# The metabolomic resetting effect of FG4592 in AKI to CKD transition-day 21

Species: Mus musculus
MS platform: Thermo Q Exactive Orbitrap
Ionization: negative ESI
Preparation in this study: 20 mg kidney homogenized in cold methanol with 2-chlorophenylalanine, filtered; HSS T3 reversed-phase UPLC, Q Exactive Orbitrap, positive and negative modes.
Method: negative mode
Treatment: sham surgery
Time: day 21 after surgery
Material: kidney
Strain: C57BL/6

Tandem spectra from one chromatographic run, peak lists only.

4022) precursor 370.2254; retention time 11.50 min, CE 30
strong (>30%): 94.9794 96.9752
medium (5-30%): 81.9514 96.9832 351.2061

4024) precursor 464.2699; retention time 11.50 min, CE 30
strong (>30%): 114.9328 140.9487 367.2171 464.2698
medium (5-30%): 61.9868 113.9251 115.9193 116.9273 124.0063 164.8952 204.9112 220.8743 362.2043
weak (<5%): 122.9749

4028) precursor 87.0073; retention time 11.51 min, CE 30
strong (>30%): 87.0073
medium (5-30%): 59.0121
weak (<5%): 59.9836 60.9087

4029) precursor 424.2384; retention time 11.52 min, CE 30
strong (>30%): 424.2384
weak (<5%): 61.9865 154.0168 287.2239 367.2164

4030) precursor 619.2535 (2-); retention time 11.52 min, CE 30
strong (>30%): 92.6723 113.0227 367.2168 1135.4999 1179.4868 1180.4858
medium (5-30%): 368.2216 479.2185 488.2182 589.2504 959.4373 977.4463 1161.4634 1181.4989

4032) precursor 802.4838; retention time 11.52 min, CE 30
strong (>30%): 434.2596
medium (5-30%): 279.2343 367.2163 435.2621

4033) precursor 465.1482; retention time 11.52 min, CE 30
strong (>30%): 113.9249 114.9328 140.9487 204.9112 367.2167
medium (5-30%): 61.9868 365.2029
weak (<5%): 80.9634 96.9584 116.9272 122.9746 164.8945 347.1548 349.2048

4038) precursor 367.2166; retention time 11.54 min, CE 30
strong (>30%): 367.2168
medium (5-30%): 94.9794
weak (<5%): 79.9557 349.2048

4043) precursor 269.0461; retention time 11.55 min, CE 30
strong (>30%): 269.0465
weak (<5%): 59.0124 76.0287 77.0130 101.0806 101.1224 102.0364 163.0598 164.9043 172.2166 227.9661

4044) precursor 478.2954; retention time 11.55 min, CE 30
strong (>30%): 281.2496
medium (5-30%): 116.9269 196.0374 282.2518 478.2885
weak (<5%): 281.2814

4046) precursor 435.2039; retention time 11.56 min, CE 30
strong (>30%): 367.2168
medium (5-30%): 368.2198
weak (<5%): 389.1877

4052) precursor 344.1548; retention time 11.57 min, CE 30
strong (>30%): 344.1545
weak (<5%): 65.9648 79.9557

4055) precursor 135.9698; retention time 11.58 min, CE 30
strong (>30%): 92.0240 93.0331 109.0031 135.9699
medium (5-30%): 80.9634 92.0489 93.0443 99.9245 108.0440
weak (<5%): 65.9968 100.9244

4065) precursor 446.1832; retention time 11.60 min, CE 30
strong (>30%): 79.9558 178.0165 233.0733 234.0801 269.0346
medium (5-30%): 124.0061 227.1079 265.0638 326.1398

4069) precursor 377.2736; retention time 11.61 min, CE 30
strong (>30%): 75.9117 123.0157 124.0055 206.9906 330.3905

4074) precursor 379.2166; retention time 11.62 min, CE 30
strong (>30%): 379.2159
medium (5-30%): 94.9794
weak (<5%): 61.9865 94.9867 97.1325 117.9624 156.1295 162.8801 324.9653

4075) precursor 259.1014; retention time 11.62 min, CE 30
strong (>30%): 96.9587
medium (5-30%): 259.1017

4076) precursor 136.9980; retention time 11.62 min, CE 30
strong (>30%): 93.0332 93.0445 109.0031
medium (5-30%): 65.9969 94.0285 99.9245
weak (<5%): 92.0492

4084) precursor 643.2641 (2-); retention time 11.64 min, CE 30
strong (>30%): 1181.5092 1182.5128 1241.5314
medium (5-30%): 113.0231 581.2457 581.7466 961.4501 1137.5187 1183.5122 1242.5320
weak (<5%): 131.2856 480.2214 781.3891 1243.5339

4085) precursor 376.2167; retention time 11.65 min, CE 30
strong (>30%): 376.2174
weak (<5%): 79.9557 124.0063 244.0111

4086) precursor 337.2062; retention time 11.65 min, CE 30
strong (>30%): 337.2065
medium (5-30%): 94.9795
weak (<5%): 61.9867 79.9558

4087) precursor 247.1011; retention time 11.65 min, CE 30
strong (>30%): 96.9587
medium (5-30%): 247.1012

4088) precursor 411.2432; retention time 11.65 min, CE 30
strong (>30%): 411.2434
medium (5-30%): 94.9793
weak (<5%): 61.9868 79.9556 393.2343

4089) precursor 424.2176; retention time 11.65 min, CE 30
strong (>30%): 424.2133
medium (5-30%): 61.9870 79.9557
weak (<5%): 80.9635 94.9794 106.9794 114.0765 124.0060 156.9819 205.1592 363.1664 375.9980

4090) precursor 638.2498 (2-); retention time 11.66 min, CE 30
strong (>30%): 1181.5089 1241.5303 1242.5322
medium (5-30%): 1182.5132 1243.5339
weak (<5%): 92.6747 96.9584 137.9436 137.9554 138.0668 1183.5200

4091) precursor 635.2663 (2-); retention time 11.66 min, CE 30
strong (>30%): 1165.5122 1225.5350 1226.5387
medium (5-30%): 1166.5226 1167.5096 1227.5336
weak (<5%): 136.1680 136.1771 259.0989 343.3997 446.3120 540.2811 779.3914 1225.2551

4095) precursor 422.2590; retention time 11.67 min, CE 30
strong (>30%): 422.2597
weak (<5%): 61.9865 124.0061

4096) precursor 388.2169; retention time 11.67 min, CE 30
strong (>30%): 388.2178
weak (<5%): 79.9558 136.8798 171.0954 310.3508 344.2465

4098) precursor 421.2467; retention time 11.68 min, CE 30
strong (>30%): 124.0061 421.2473
medium (5-30%): 166.0175
weak (<5%): 61.9866 79.9558 98.0408 106.9794 125.9083 126.0016 128.9691 130.9187 352.7295 401.1767

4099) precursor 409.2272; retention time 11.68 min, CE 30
strong (>30%): 409.2267
medium (5-30%): 94.9790
weak (<5%): 79.9556 80.9630 124.0055 372.1867

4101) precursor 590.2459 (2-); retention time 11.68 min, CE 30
strong (>30%): 101.0225 113.0227 581.2455 781.3954 943.4346
medium (5-30%): 111.4387 112.9931 134.9203 382.8951 581.7450 597.6667 620.6320 714.4664 961.4405

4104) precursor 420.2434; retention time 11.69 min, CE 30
strong (>30%): 420.2440
medium (5-30%): 124.0062
weak (<5%): 166.0168

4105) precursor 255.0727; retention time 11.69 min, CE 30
strong (>30%): 69.0995 96.9585

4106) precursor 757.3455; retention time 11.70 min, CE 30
strong (>30%): 697.3281 757.3499
medium (5-30%): 698.3311
weak (<5%): 160.0761 372.7132 720.0179

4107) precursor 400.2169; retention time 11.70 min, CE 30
strong (>30%): 400.2173
medium (5-30%): 124.0059 269.0350
weak (<5%): 51.9137 79.9555 143.0444 173.7861

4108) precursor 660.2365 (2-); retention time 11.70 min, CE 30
strong (>30%): 630.2294 630.7308
medium (5-30%): 631.2307 660.2386

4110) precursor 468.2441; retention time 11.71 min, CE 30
strong (>30%): 468.2437
weak (<5%): 52.0257 52.0283 79.9555 80.9635 106.9791 115.9189 116.9268 124.0056 142.9427 143.9423 258.0800 300.1282 358.1336

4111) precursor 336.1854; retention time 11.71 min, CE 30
strong (>30%): 336.1859
weak (<5%): 79.9555 94.9791 106.9793 124.0057

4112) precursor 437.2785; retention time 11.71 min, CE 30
strong (>30%): 437.2781
weak (<5%): 374.1994

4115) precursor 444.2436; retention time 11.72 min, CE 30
strong (>30%): 444.2437
medium (5-30%): 124.0057
weak (<5%): 50.9288 60.0670 79.9557 84.0152 112.9621 206.1342 332.1172 362.9880 408.4352

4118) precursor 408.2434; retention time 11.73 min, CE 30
strong (>30%): 408.2440
medium (5-30%): 124.0063 166.0174 372.1858
weak (<5%): 79.9558 100.1054 157.1939 205.8660 325.2238 373.1917 379.3170 394.3895

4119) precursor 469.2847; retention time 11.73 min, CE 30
strong (>30%): 52.0284 79.9556 96.9586 124.0061 300.1280 358.1326
medium (5-30%): 52.0257 106.9792 142.9433 242.1768 301.1310 327.9907 359.1357

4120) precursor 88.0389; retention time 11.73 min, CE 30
strong (>30%): 88.0390
medium (5-30%): 59.0124 71.0124

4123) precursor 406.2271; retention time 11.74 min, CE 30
strong (>30%): 406.2279
medium (5-30%): 79.9559 226.9863 269.0350
weak (<5%): 80.9633 95.9745 124.0061 154.0161 227.9871 228.9837 270.0346 270.7695 325.2208 390.3778

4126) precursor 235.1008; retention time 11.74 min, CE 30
strong (>30%): 96.9587 235.1010

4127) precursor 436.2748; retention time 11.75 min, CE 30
strong (>30%): 436.2751
weak (<5%): 61.9869 79.9555 116.9273 124.0057

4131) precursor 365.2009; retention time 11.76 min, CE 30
strong (>30%): 365.2000
medium (5-30%): 94.9794
weak (<5%): 79.9555 80.9636 347.1912

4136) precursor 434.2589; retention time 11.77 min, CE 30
strong (>30%): 434.2595
weak (<5%): 124.0061

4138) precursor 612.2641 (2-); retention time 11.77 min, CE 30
strong (>30%): 85.0281 113.0231 494.2190 494.7202 503.2242 989.4453 1049.4679 1050.4667
medium (5-30%): 503.7262 524.2298 582.2508 887.4119 990.4504 1007.4544

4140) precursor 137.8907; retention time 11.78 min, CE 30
strong (>30%): 93.0332 93.0444 109.0029 137.8906
medium (5-30%): 94.0284 94.0356 99.9241 108.0202 111.0072 111.0186 123.0314
weak (<5%): 65.9969 68.0124 94.0477

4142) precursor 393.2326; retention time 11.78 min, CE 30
strong (>30%): 393.2333
medium (5-30%): 94.9794
weak (<5%): 61.9866 79.9559 124.0061 347.0127

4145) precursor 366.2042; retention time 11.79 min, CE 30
strong (>30%): 94.9794 366.2044
medium (5-30%): 79.9553
weak (<5%): 79.9511 80.9634 347.1908

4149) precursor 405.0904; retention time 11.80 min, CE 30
strong (>30%): 226.9869 269.0345
medium (5-30%): 124.0061 270.0351 359.0871
weak (<5%): 61.9866 94.9792 103.8504 179.8299 227.9864 244.9979 323.3858 343.0518

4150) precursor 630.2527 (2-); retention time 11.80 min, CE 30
strong (>30%): 1165.5129 1225.5304 1226.5461
medium (5-30%): 247.5990 292.1430 750.3330 779.6357 886.4929 1166.5145 1227.5387 1232.8822
weak (<5%): 106.8432

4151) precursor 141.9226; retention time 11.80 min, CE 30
strong (>30%): 99.9244
medium (5-30%): 100.9245 109.9326 141.9227

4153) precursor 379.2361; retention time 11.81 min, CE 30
strong (>30%): 79.9560 94.9796 106.9794 124.0062
medium (5-30%): 61.9866 96.9589 126.0026 166.0178

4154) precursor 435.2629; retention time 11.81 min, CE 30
strong (>30%): 435.2626
medium (5-30%): 124.0061
weak (<5%): 61.9865 79.9557 91.0012 106.9793

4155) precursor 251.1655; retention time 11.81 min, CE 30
strong (>30%): 251.1664
medium (5-30%): 57.0328 59.0121 72.0640 82.9197 96.9585 142.0151 179.9263 216.7471 222.8448

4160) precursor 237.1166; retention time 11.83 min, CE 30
strong (>30%): 237.1167
medium (5-30%): 96.9587
weak (<5%): 194.9051 209.0674

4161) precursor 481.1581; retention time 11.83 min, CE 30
strong (>30%): 116.9272 142.9431
medium (5-30%): 61.9865 115.9195 206.9058 255.2338 283.2635 381.1751
weak (<5%): 80.9635 122.9743 143.9430 284.2665 363.1637 379.2167

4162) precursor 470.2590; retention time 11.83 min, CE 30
strong (>30%): 470.2593
weak (<5%): 61.9865 79.9556 81.0942 121.9208 145.9136 242.1763 272.3149 302.1467

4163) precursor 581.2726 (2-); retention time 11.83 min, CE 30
strong (>30%): 113.0233
medium (5-30%): 82.9528 85.0282 92.6747 98.6873 101.0231 132.5981 172.0484 195.7048 239.2419 513.2734

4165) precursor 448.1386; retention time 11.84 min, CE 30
strong (>30%): 448.1406
medium (5-30%): 269.0344

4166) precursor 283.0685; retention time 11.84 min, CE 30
strong (>30%): 80.9637
medium (5-30%): 96.9575 103.0729 153.1155 168.0111 247.0846 265.1821

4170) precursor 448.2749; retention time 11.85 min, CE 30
strong (>30%): 448.2752
weak (<5%): 447.1358 447.2624 448.1490 448.3789 448.4051

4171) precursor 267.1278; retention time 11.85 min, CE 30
strong (>30%): 267.1279
medium (5-30%): 96.9587
weak (<5%): 113.0230 134.0458

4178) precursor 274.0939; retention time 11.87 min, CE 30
strong (>30%): 89.0230 116.9272 274.0940
medium (5-30%): 117.9272 177.9028
weak (<5%): 59.0120 80.8725 96.9586 114.0413

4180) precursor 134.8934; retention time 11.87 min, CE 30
strong (>30%): 134.8936
weak (<5%): 92.0241 99.9246

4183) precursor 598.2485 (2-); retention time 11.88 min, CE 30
strong (>30%): 85.0278 113.0230 116.9269 237.1171 265.1456 833.3317 931.3558 932.3495
medium (5-30%): 101.0228 143.1066 540.2046 755.2817 834.3260 1009.3978

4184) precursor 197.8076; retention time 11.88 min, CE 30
strong (>30%): 160.8412 162.8382 181.0053 197.8076
medium (5-30%): 72.0072 125.0147 134.8645 151.0595 178.8922
weak (<5%): 137.0150 162.0549

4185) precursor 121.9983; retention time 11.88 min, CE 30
strong (>30%): 94.0284
medium (5-30%): 61.9867 65.9970 95.0126 121.9985
weak (<5%): 66.0334 67.0286 94.9792

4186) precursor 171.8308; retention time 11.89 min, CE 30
strong (>30%): 115.9194 130.0860 134.8642 136.8617 154.9465 171.8306
medium (5-30%): 74.0229 99.9241 127.0748
weak (<5%): 100.0751 103.0386 127.1115 128.0699 144.0442

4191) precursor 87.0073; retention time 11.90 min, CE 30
strong (>30%): 87.0074
medium (5-30%): 59.0121
weak (<5%): 64.1520 65.1033 77.5263

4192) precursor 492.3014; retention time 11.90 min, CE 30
strong (>30%): 492.3016
weak (<5%): 116.9270 124.0059 220.8539 221.8105 227.2233 250.0111 364.1711 383.6777 456.1352

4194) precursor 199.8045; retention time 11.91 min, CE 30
strong (>30%): 162.8383 164.8355 199.8045
medium (5-30%): 116.9269 156.1020 183.0025
weak (<5%): 72.0074 82.9333 127.0115 139.0124 155.1063 163.8389 181.8385 182.0082

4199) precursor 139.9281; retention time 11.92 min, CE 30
strong (>30%): 97.9299
medium (5-30%): 68.0124 96.0075 96.0441 98.0233 99.9243 107.9375 111.0072 139.9283
weak (<5%): 70.0282 92.0123 95.0124 112.0388 122.0234

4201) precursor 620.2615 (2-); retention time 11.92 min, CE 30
strong (>30%): 1181.5088 1182.5111
medium (5-30%): 113.0232 581.2455 581.7462 781.3871 961.4516 1137.5217 1183.5183
weak (<5%): 131.2861 480.2226 943.4323 962.4541 1138.5214

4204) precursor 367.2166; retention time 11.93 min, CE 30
strong (>30%): 367.2167
weak (<5%): 79.9556 94.9793 116.9268

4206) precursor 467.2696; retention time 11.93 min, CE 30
strong (>30%): 381.2334 467.2698
medium (5-30%): 61.9869 96.9590 382.2346
weak (<5%): 51.9199 63.9564 116.9269 159.8895 322.9370 335.7160 441.7735

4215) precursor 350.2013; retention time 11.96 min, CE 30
strong (>30%): 350.2018
medium (5-30%): 61.9869
weak (<5%): 69.9098 79.9557 96.9584 115.8867 116.9266 191.0679 201.7785 333.1476

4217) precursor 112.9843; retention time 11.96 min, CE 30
strong (>30%): 68.9943
medium (5-30%): 85.0029 85.0281 112.9846
weak (<5%): 69.0332

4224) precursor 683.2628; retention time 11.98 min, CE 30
strong (>30%): 78.9575 152.9948 171.0056
medium (5-30%): 301.2180 455.2211
weak (<5%): 227.0320

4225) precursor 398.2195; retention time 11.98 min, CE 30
strong (>30%): 61.9869
weak (<5%): 278.1036

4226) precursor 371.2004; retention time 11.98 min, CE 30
strong (>30%): 82.9523 127.0749 335.2233
medium (5-30%): 90.0812 155.0694 169.8639 171.1009 317.2108

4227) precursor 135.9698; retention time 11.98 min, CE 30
strong (>30%): 92.0240 93.0331 109.0031 135.9698
medium (5-30%): 65.9969 80.9636 93.0444 99.9242 108.0440
weak (<5%): 92.0489 100.9242 105.9589

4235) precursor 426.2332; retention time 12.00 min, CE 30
strong (>30%): 426.2333
weak (<5%): 61.9865 79.9558 106.9790 124.0059 356.1548

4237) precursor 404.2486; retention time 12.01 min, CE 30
strong (>30%): 404.2486
medium (5-30%): 226.9870 269.0345
weak (<5%): 61.9865 79.9557 99.0070 127.0751 244.9991 308.8432 341.8607 357.8284 401.1958

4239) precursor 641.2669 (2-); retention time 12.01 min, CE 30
strong (>30%): 237.1167 381.2320 1223.5193 1224.5200
medium (5-30%): 92.6736 96.9585 116.9270 238.1199 602.2515 602.7500 1225.5188
weak (<5%): 113.0229 239.1127 779.5747

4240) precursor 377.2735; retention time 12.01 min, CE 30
strong (>30%): 96.9583 116.9277 303.0057
medium (5-30%): 124.0055 197.9504 262.8800 284.2611 305.0052 333.0845 338.9832

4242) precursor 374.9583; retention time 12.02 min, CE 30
strong (>30%): 96.9588 265.0307 301.0089 303.0054 338.9828
medium (5-30%): 82.0098 98.9544 149.8121 267.0294 285.9963 304.0074 336.9843 374.9553
weak (<5%): 111.0052

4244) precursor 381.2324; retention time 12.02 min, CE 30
strong (>30%): 381.2329
weak (<5%): 79.9557 94.9794 363.2233
